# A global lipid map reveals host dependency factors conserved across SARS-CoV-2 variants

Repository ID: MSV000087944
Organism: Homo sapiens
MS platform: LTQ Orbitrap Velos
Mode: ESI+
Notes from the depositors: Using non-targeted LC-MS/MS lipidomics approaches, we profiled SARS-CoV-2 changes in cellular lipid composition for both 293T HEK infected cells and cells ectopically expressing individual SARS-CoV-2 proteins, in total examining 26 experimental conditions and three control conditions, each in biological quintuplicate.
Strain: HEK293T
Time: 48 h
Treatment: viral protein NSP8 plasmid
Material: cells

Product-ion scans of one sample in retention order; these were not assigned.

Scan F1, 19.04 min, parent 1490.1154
732.578: 86
746.584: 11
758.566: 100
772.598: 13
915.742: 5
941.788: 5
1431.181: 4

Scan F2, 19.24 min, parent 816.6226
631.626: 61
675.619: 15
756.448: 3
757.806: 14
758.664: 100
797.801: 4

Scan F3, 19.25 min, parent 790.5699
550.370: 4
605.860: 100
649.539: 11

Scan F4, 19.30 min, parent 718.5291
575.540: 11
576.661: 18
577.537: 100

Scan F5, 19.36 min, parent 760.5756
184.074: 100
185.077: 22
186.078: 8

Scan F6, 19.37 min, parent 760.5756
184.077: 100
185.082: 25
186.078: 8
478.353: 4
506.327: 4

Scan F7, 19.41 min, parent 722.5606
184.073: 100
185.077: 26
186.078: 12
722.557: 4

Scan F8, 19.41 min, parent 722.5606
184.088: 100
185.102: 36
186.127: 13
598.613: 8
705.573: 4

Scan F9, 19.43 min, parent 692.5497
184.074: 100
185.077: 25
186.078: 11
692.553: 5

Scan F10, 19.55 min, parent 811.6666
184.155: 14
185.124: 4
208.018: 10
528.256: 4
605.686: 10
627.786: 5
714.706: 23
725.657: 6
752.368: 11
753.673: 100
768.145: 5
811.669: 10

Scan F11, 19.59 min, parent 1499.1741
746.548: 100
747.582: 4
752.818: 12
753.638: 98
760.598: 16
767.683: 14
929.645: 4
936.718: 6
1440.125: 6

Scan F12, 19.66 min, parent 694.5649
184.074: 100
185.077: 27
186.078: 13

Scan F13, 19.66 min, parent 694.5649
184.039: 100
185.071: 28
186.056: 12

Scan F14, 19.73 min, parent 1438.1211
692.582: 100
693.594: 93
706.729: 11
707.635: 9
746.558: 63
747.595: 70
760.612: 19
761.680: 15
875.727: 4
929.601: 10
930.700: 8
1380.075: 10

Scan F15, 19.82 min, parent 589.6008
135.083: 4
187.162: 4
195.172: 16
197.226: 5
251.200: 61
289.306: 19
311.143: 9
327.392: 21
421.371: 5
451.240: 5
488.525: 5
513.686: 56
515.534: 11
519.515: 9
529.363: 12
531.471: 100
533.685: 7
535.349: 10
561.799: 3
570.623: 3
571.812: 18

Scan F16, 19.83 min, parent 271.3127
79.087: 5
81.109: 22
82.042: 100
89.085: 4
96.111: 17
120.860: 38
135.031: 20
149.081: 5
158.205: 22
228.261: 10
254.215: 10

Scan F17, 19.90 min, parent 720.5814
184.074: 100
185.077: 26
186.078: 11

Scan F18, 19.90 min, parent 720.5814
184.023: 100
185.024: 33
186.018: 13

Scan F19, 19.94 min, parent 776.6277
91.054: 5
93.070: 4
95.085: 5
105.070: 4
119.085: 4
121.101: 3
131.085: 3
145.101: 3
146.982: 6
164.008: 4
184.074: 21
185.077: 10
186.078: 9
292.300: 6
293.304: 7
294.307: 4
385.274: 51
386.277: 100
387.280: 61
390.277: 12
391.281: 17
392.283: 11
593.534: 5
613.519: 3
635.505: 8
717.522: 5
733.474: 4

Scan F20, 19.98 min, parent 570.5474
121.088: 4
123.078: 6
135.053: 8
137.145: 4
149.114: 6
151.072: 4
153.115: 3
163.065: 3
207.252: 3
225.212: 42
271.291: 4
272.297: 100
283.303: 3
328.350: 11
496.525: 17
570.542: 5

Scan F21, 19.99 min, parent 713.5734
259.873: 3
270.819: 4
294.702: 3
326.927: 4
332.703: 5
364.349: 3
425.371: 3
456.074: 3
562.786: 4
570.550: 12
570.904: 3
571.551: 14
572.555: 100
607.831: 3
609.029: 4

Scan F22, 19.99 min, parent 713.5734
570.609: 10
571.693: 16
572.631: 100

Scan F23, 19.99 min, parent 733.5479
120.966: 55
145.998: 5
164.009: 100
184.074: 20
225.222: 4
272.297: 4
401.208: 3
419.218: 3
448.282: 7
570.549: 81
592.531: 78
610.540: 3
690.508: 19
733.550: 5

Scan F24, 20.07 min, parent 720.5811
184.073: 100
185.077: 26
186.078: 11

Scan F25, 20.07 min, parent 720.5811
183.994: 100
185.000: 32
186.012: 15

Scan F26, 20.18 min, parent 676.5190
95.086: 5
97.101: 5
121.101: 4
124.938: 4
136.120: 3
266.286: 7
267.287: 7
268.291: 4
311.258: 57
312.262: 100
313.264: 62
364.263: 6
365.263: 12
366.264: 8
535.507: 6

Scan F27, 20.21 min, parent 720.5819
184.074: 100
185.077: 26
186.078: 11

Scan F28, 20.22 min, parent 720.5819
184.071: 100
185.085: 31
186.054: 14
720.582: 5

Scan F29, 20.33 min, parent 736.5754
184.074: 100
185.077: 25
186.078: 10

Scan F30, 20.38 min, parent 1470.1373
733.959: 7
734.668: 71
735.601: 100
736.594: 63
748.547: 9
749.617: 15
750.591: 8
917.754: 4
918.622: 8
919.611: 5
1411.199: 6
